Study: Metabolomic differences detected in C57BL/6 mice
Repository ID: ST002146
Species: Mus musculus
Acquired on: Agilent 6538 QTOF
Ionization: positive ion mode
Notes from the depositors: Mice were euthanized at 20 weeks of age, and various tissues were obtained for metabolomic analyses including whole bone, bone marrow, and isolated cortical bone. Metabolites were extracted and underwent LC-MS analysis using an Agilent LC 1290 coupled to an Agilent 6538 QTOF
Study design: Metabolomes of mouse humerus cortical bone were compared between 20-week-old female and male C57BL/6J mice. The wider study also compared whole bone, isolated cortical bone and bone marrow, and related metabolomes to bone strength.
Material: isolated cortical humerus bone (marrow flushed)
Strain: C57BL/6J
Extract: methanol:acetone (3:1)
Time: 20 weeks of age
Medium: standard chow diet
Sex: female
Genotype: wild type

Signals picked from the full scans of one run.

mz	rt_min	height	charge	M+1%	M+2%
802.472	4.81	1.1e4	1	39	-
828.482	4.81	7.8e3	1	50	-
787.499	4.81	6.5e3	-	-	-
509.080	4.81	6.3e3	-	-	-
525.054	4.81	4.0e3	-	-	-
824.452	4.81	3.4e3	-	-	-
834.529	4.81	2.9e3	-	-	-
896.468	4.81	2.8e3	-	-	-
217.103	4.81	1.5e3	-	-	-
964.456	4.81	1.4e3	-	-	-
454.164	4.81	1.4e3	-	-	-
728.547	4.84	7.9e3	1	49	-
126.124	4.84	6.0e3	-	-	-
116.106	4.84	3.7e3	-	-	-
326.028	4.84	3.5e3	-	-	-
266.835	4.84	2.9e3	-	-	-
826.471	4.84	2.7e3	1	59	-
844.452	4.84	2.4e3	1	57	-
722.504	4.84	2.4e3	-	-	-
190.011	4.84	1.6e3	-	-	-
912.442	4.84	1.6e3	-	-	-
880.496	4.84	1.5e3	-	-	-
227.966	4.84	1.4e3	-	-	-
980.430	4.84	1.4e3	-	-	-
348.007	4.86	1.1e4	-	-	-
363.984	4.86	7.0e3	-	-	-
190.908	4.86	6.8e3	-	-	-
124.920	4.86	6.3e3	-	-	-
264.839	4.86	6.2e3	-	-	-
804.483	4.86	6.0e3	-	-	-
700.519	4.86	5.8e3	1	61	-
332.034	4.86	4.5e3	-	-	-
144.137	4.86	4.3e3	-	-	-
494.806	4.86	4.3e3	-	-	-
206.880	4.86	4.2e3	-	-	-
232.896	4.86	4.2e3	-	-	-
478.830	4.86	4.0e3	-	-	-
342.856	4.86	3.3e3	-	-	-
426.818	4.86	3.0e3	-	-	-
146.152	4.86	3.0e3	-	-	-
484.777	4.86	2.3e3	-	-	-
260.892	4.86	2.2e3	-	-	-
756.722	4.86	2.2e3	-	-	-
630.780	4.86	2.2e3	-	-	-
672.762	4.86	2.1e3	-	-	-
688.741	4.86	1.9e3	-	-	-
468.800	4.86	1.9e3	-	-	-
740.754	4.86	1.9e3	-	-	-
158.092	4.86	1.8e3	-	-	-
750.773	4.86	1.8e3	-	-	-
326.883	4.86	1.7e3	-	-	-
604.780	4.86	1.6e3	-	-	-
730.717	4.86	1.5e3	-	-	-
742.525	4.88	7.0e3	1	43	-
704.409	4.88	5.5e3	2	65	-
410.840	4.88	4.8e3	-	-	-
276.869	4.88	4.1e3	-	-	-
290.843	4.88	3.3e3	-	-	-
763.491	4.88	3.2e3	-	-	-
562.789	4.88	3.1e3	-	-	-
403.206	4.88	2.9e3	-	-	-
714.738	4.88	2.1e3	-	-	-
368.871	4.88	1.9e3	-	-	-
723.505	4.88	1.9e3	-	-	-
139.914	4.88	1.9e3	-	-	-
872.469	4.88	1.8e3	-	-	-
343.983	4.91	1.1e4	-	-	-
712.397	4.91	1.0e4	2	86	-
328.009	4.91	8.9e3	-	-	-
281.005	4.91	8.7e3	-	-	-
738.493	4.91	5.4e3	1	40	-
785.519	4.91	3.6e3	-	-	-
736.897	4.91	3.2e3	-	-	-
713.893	4.91	2.9e3	-	-	-
489.113	4.91	2.5e3	-	-	-
149.991	4.91	1.7e3	-	-	-
716.515	4.93	9.3e3	1	37	-
265.031	4.93	6.7e3	-	-	-
730.566	4.93	5.7e3	1	49	-
756.482	4.93	5.2e3	1	49	-
249.058	4.93	3.7e3	-	-	-
210.194	4.93	3.4e3	-	-	-
275.973	4.93	2.6e3	-	-	-
704.547	4.95	7.6e3	1	34	-
232.149	4.95	7.6e3	-	-	-
214.141	4.95	5.9e3	-	-	-
720.543	4.95	5.0e3	1	43	-
143.070	4.95	4.2e3	-	-	-
205.093	4.95	4.2e3	-	-	-
849.598	4.95	2.3e3	-	-	-
676.520	4.95	2.1e3	-	-	-
897.595	4.95	2.0e3	-	-	-
572.059	4.95	1.9e3	-	-	-
871.577	4.95	1.4e3	-	-	-
189.072	4.97	8.5e3	-	-	-
548.117	4.97	5.4e3	-	-	-
736.396	4.97	4.7e3	-	-	-
379.094	4.97	4.0e3	-	-	-
363.036	4.97	3.5e3	-	-	-
692.516	4.97	3.2e3	-	-	-
875.612	4.97	3.0e3	1	81	-
732.579	4.97	2.6e3	-	-	-
923.612	4.97	2.6e3	-	-	-
877.628	4.97	2.6e3	-	-	-
921.590	4.97	1.9e3	-	-	-
249.970	4.97	1.9e3	-	-	-
210.048	5.00	8.0e3	-	-	-
248.142	5.00	6.0e3	-	-	-
460.158	5.00	3.5e3	-	-	-
339.009	5.00	2.6e3	-	-	-
899.611	5.00	2.6e3	1	71	-
728.406	5.00	2.2e3	-	-	-
895.583	5.00	1.4e3	-	-	-
152.021	5.02	8.9e3	-	-	-
438.173	5.02	7.7e3	-	-	-
251.132	5.02	6.9e3	-	-	-
225.118	5.02	6.1e3	-	-	-
454.150	5.02	6.0e3	-	-	-
387.044	5.02	2.8e3	-	-	-
416.193	5.02	2.8e3	-	-	-
706.561	5.02	2.8e3	-	-	-
317.023	5.02	2.3e3	-	-	-
607.211	5.02	2.0e3	-	-	-
193.120	5.04	1.1e4	-	-	-
263.143	5.04	1.0e4	-	-	-
301.049	5.04	4.1e3	-	-	-
441.119	5.04	3.7e3	-	-	-
367.056	5.04	3.6e3	-	-	-
804.493	5.04	2.5e3	-	-	-
392.165	5.04	2.5e3	-	-	-
945.592	5.04	1.5e3	-	-	-
779.565	5.04	1.4e3	-	-	-
190.102	5.06	1.1e4	-	-	-
222.128	5.06	1.0e4	-	-	-
149.055	5.06	1.0e4	-	-	-
113.105	5.06	1.0e4	-	-	-
376.187	5.06	1.0e4	1	29	-
226.043	5.06	9.0e3	-	-	-
109.063	5.06	4.2e3	-	-	-
734.406	5.06	3.9e3	2	76	-
187.102	5.06	3.8e3	-	-	-
224.107	5.06	2.6e3	-	-	-
250.163	5.06	2.5e3	-	-	-
236.145	5.06	2.3e3	-	-	-
448.188	5.06	2.1e3	-	-	-
383.222	5.06	2.0e3	-	-	-
242.153	5.09	4.9e3	-	-	-
599.386	5.09	4.4e3	-	-	-
206.100	5.09	4.3e3	-	-	-
393.323	5.09	4.2e3	-	-	-
785.646	5.09	3.5e3	-	-	-
215.134	5.09	2.8e3	-	-	-
153.133	5.09	2.7e3	-	-	-
397.139	5.09	2.5e3	-	-	-
715.957	5.09	2.4e3	-	-	-
780.585	5.09	2.3e3	-	-	-
885.537	5.09	2.2e3	-	-	-
384.387	5.09	2.1e3	-	-	-
135.098	5.09	1.8e3	-	-	-
392.943	5.09	1.5e3	-	-	-
233.146	5.11	1.1e4	-	-	-
585.369	5.11	9.2e3	1	41	-
317.153	5.11	8.7e3	-	-	-
172.130	5.11	8.3e3	-	-	-
444.199	5.11	8.2e3	-	-	-
267.141	5.11	8.0e3	-	-	-
240.241	5.11	7.5e3	-	-	-
129.098	5.11	7.3e3	-	-	-
726.417	5.11	7.1e3	2	63	-
246.103	5.11	7.0e3	-	-	-
408.390	5.11	6.4e3	-	-	-
432.390	5.11	6.3e3	-	-	-
410.403	5.11	5.0e3	-	-	-
289.172	5.11	4.4e3	-	-	-
277.135	5.11	4.4e3	-	-	-
181.128	5.11	4.2e3	-	-	-
828.502	5.11	4.0e3	-	-	-
434.236	5.11	3.9e3	-	-	-
252.141	5.11	3.8e3	-	-	-
238.223	5.11	3.8e3	-	-	-
221.123	5.11	2.8e3	-	-	-
234.145	5.11	2.6e3	-	-	-
106.062	5.11	2.4e3	-	-	-
223.140	5.11	2.2e3	-	-	-
541.340	5.11	1.9e3	-	-	-
335.312	5.11	1.8e3	-	-	-
521.331	5.13	1.0e4	1	36	38
156.100	5.13	9.2e3	-	-	-
347.287	5.13	8.9e3	-	-	-
214.222	5.13	7.8e3	-	-	-
112.046	5.13	6.9e3	-	-	-
407.224	5.13	6.7e3	-	-	-
268.268	5.13	5.0e3	-	-	-
245.950	5.13	4.8e3	-	-	-
376.970	5.13	4.1e3	-	-	-
110.067	5.13	4.1e3	-	-	-
465.350	5.13	3.8e3	-	-	-
420.989	5.13	3.7e3	-	-	-
171.182	5.13	3.7e3	-	-	-
405.017	5.13	3.6e3	-	-	-
753.558	5.13	3.6e3	-	-	-
861.535	5.13	2.9e3	-	-	-
266.255	5.13	2.8e3	-	-	-
417.237	5.13	2.8e3	-	-	-
198.121	5.13	2.8e3	-	-	-
458.295	5.13	2.7e3	-	-	-
832.501	5.13	2.6e3	-	-	-
425.224	5.13	2.4e3	-	-	-
349.176	5.13	2.3e3	-	-	-
587.306	5.13	2.2e3	-	-	-
436.965	5.13	1.9e3	-	-	-
242.255	5.13	1.9e3	-	-	-
872.471	5.13	1.6e3	-	-	-
616.320	5.13	1.5e3	-	-	-
858.516	5.15	8.9e3	1	63	-
220.090	5.15	8.9e3	-	-	-
150.123	5.15	8.6e3	-	-	-
145.166	5.15	8.4e3	-	-	-
142.082	5.15	7.5e3	-	-	-
201.226	5.15	7.4e3	-	-	-
307.254	5.15	6.3e3	-	-	-
425.748	5.15	5.6e3	2	50	-
839.550	5.15	5.4e3	-	-	-
874.488	5.15	5.0e3	1	46	-
360.998	5.15	4.7e3	-	-	-
243.090	5.15	3.9e3	-	-	-
355.043	5.15	3.4e3	-	-	-
750.421	5.15	3.2e3	-	-	-
450.208	5.15	3.1e3	-	-	-
880.498	5.15	3.1e3	1	64	-
601.329	5.15	2.9e3	-	-	-
498.332	5.15	2.8e3	-	-	-
175.118	5.15	2.4e3	-	-	-
539.020	5.15	2.4e3	-	-	-
501.068	5.15	2.2e3	-	-	-
884.530	5.15	1.7e3	-	-	-
461.263	5.15	1.7e3	-	-	-
573.299	5.15	1.4e3	-	-	-
180.002	5.18	1.0e4	-	-	-
168.030	5.18	1.0e4	-	-	-
118.120	5.18	6.4e3	-	-	-
363.984	5.18	5.5e3	-	-	-
258.141	5.18	4.1e3	-	-	-
835.516	5.18	3.8e3	-	-	-
470.299	5.18	3.7e3	-	-	-
385.246	5.18	3.5e3	-	-	-
260.190	5.18	3.1e3	-	-	-
458.302	5.18	2.7e3	-	-	-
287.153	5.18	2.7e3	-	-	-
195.972	5.18	2.6e3	-	-	-
616.312	5.18	2.6e3	-	-	-
343.158	5.18	2.3e3	-	-	-
200.172	5.18	2.3e3	-	-	-
274.029	5.18	2.0e3	-	-	-
883.520	5.18	1.8e3	-	-	-
495.007	5.18	1.8e3	-	-	-
742.932	5.18	1.5e3	-	-	-
547.279	5.20	7.8e3	-	-	-
488.229	5.20	7.5e3	1	26	-
563.251	5.20	6.3e3	-	-	-
468.288	5.20	5.9e3	-	-	-
338.177	5.20	5.0e3	-	-	-
326.028	5.20	4.8e3	-	-	-
406.130	5.20	4.6e3	-	-	-
549.258	5.20	3.9e3	-	-	-
305.154	5.20	3.8e3	-	-	-
504.281	5.20	3.7e3	-	-	-
276.140	5.20	3.6e3	-	-	-
269.157	5.20	2.9e3	-	-	-
564.266	5.20	2.8e3	-	-	-
399.353	5.20	2.8e3	-	-	-
896.469	5.20	2.4e3	-	-	-
292.042	5.20	2.2e3	-	-	-
876.500	5.20	2.2e3	-	-	-
510.336	5.20	2.2e3	-	-	-
868.547	5.20	2.2e3	-	-	-
335.165	5.20	2.0e3	-	-	-
484.318	5.20	2.0e3	-	-	-
617.357	5.20	1.9e3	-	-	-
144.045	5.22	8.2e3	-	-	-
554.282	5.22	7.8e3	1	38	-
166.128	5.22	6.5e3	-	-	-
840.565	5.22	6.4e3	1	56	-
261.128	5.22	5.3e3	-	-	-
808.503	5.22	5.1e3	1	58	82
422.103	5.22	4.7e3	-	-	-
322.184	5.22	4.0e3	-	-	-
201.932	5.22	3.8e3	-	-	-
519.245	5.22	3.4e3	-	-	-
440.279	5.22	3.3e3	-	-	-
421.332	5.22	2.8e3	-	-	-
552.261	5.22	2.8e3	-	-	-
850.649	5.22	2.7e3	-	-	-
849.648	5.22	2.3e3	-	-	-
416.278	5.22	2.3e3	-	-	-
312.052	5.22	1.9e3	-	-	-
559.279	5.22	1.7e3	-	-	-
479.028	5.22	1.6e3	-	-	-
897.493	5.22	1.6e3	-	-	-
668.583	5.22	1.4e3	-	-	-
137.106	5.25	1.1e4	-	-	-
282.043	5.25	5.9e3	-	-	-
403.129	5.25	5.8e3	-	-	-
165.985	5.25	4.5e3	-	-	-
604.275	5.25	3.9e3	1	55	-
369.205	5.25	3.3e3	-	-	-
535.223	5.25	3.2e3	-	-	-
576.259	5.25	3.1e3	-	-	-
856.498	5.25	2.4e3	-	-	-
299.278	5.25	2.4e3	-	-	-
852.499	5.25	2.4e3	-	-	-
664.300	5.25	2.2e3	-	-	-
389.264	5.25	2.2e3	-	-	-
381.073	5.25	2.2e3	-	-	-
850.483	5.25	2.1e3	1	67	-
451.219	5.25	2.0e3	-	-	-
882.513	5.25	2.0e3	-	-	-
558.309	5.25	2.0e3	-	-	-
425.116	5.25	1.9e3	-	-	-
135.102	5.25	1.9e3	-	-	-
277.170	5.25	1.8e3	-	-	-
409.276	5.27	9.3e3	1	26	-
112.895	5.27	9.3e3	-	-	-
814.546	5.27	8.5e3	1	47	25
686.580	5.27	8.4e3	1	51	-
393.302	5.27	7.7e3	1	26	-
150.012	5.27	7.7e3	-	-	-
576.468	5.27	4.6e3	1	38	-
190.011	5.27	4.2e3	-	-	-
211.993	5.27	4.0e3	-	-	-
684.558	5.27	3.6e3	1	68	-
508.295	5.27	3.3e3	-	-	-
648.326	5.27	3.0e3	-	-	-
523.270	5.27	3.0e3	-	-	-
366.277	5.27	2.9e3	-	-	-
178.006	5.27	2.8e3	-	-	-
876.485	5.27	2.7e3	-	-	-
426.193	5.27	2.7e3	-	-	-
748.935	5.27	2.6e3	-	-	-
227.966	5.27	2.6e3	-	-	-
604.497	5.27	2.5e3	-	-	-
784.506	5.27	2.4e3	-	-	-
501.294	5.27	2.4e3	-	-	-
151.126	5.27	2.4e3	-	-	-
469.078	5.27	2.3e3	-	-	-
786.514	5.27	2.3e3	-	-	-
553.267	5.27	2.0e3	-	-	-
302.239	5.27	1.8e3	-	-	-
291.187	5.27	1.7e3	-	-	-
737.529	5.29	7.8e3	1	45	40
371.320	5.29	7.5e3	1	25	-
688.595	5.29	6.6e3	1	55	-
266.068	5.29	5.2e3	-	-	-
114.891	5.29	4.7e3	-	-	-
506.282	5.29	4.4e3	-	-	-
810.522	5.29	4.3e3	1	69	-
660.559	5.29	3.2e3	-	-	-
244.072	5.29	2.6e3	-	-	-
355.036	5.29	2.6e3	-	-	-
365.100	5.29	2.5e3	-	-	-
364.987	5.29	2.3e3	-	-	-
199.985	5.29	2.2e3	-	-	-
577.303	5.29	1.7e3	-	-	-
671.608	5.29	1.6e3	-	-	-
343.287	5.31	1.1e4	1	26	-
588.301	5.31	7.2e3	-	-	-
398.249	5.31	7.1e3	1	22	35
240.230	5.31	6.5e3	-	-	-
740.441	5.31	5.1e3	-	-	-
297.074	5.31	2.8e3	-	-	-
672.618	5.31	2.5e3	-	-	-
307.028	5.31	2.4e3	-	-	-
272.190	5.31	2.3e3	-	-	-
432.158	5.31	2.2e3	-	-	-
560.497	5.31	1.8e3	-	-	-
257.242	5.31	1.6e3	-	-	-
109.081	5.31	1.6e3	-	-	-
337.078	5.34	9.5e3	-	-	-
333.995	5.34	6.9e3	-	-	-
862.542	5.34	6.4e3	1	51	26
298.040	5.34	6.3e3	-	-	-
590.285	5.34	5.6e3	-	-	-
414.266	5.34	3.8e3	-	-	-
287.047	5.34	3.7e3	-	-	-
335.993	5.34	3.5e3	-	-	-
468.318	5.34	3.2e3	-	-	-
648.618	5.34	2.7e3	-	-	-
366.990	5.34	2.7e3	-	-	-
606.260	5.34	2.7e3	-	-	-
278.004	5.34	2.1e3	-	-	-
544.321	5.34	2.0e3	-	-	-
620.290	5.34	1.9e3	-	-	-
628.293	5.34	1.7e3	-	-	-
632.624	5.34	1.4e3	-	-	-
321.105	5.36	7.7e3	-	-	-
893.462	5.36	7.4e3	1	47	26
309.030	5.36	5.2e3	-	-	-
447.761	5.36	4.3e3	-	-	-
114.088	5.36	3.2e3	-	-	-
211.103	5.36	2.4e3	-	-	-
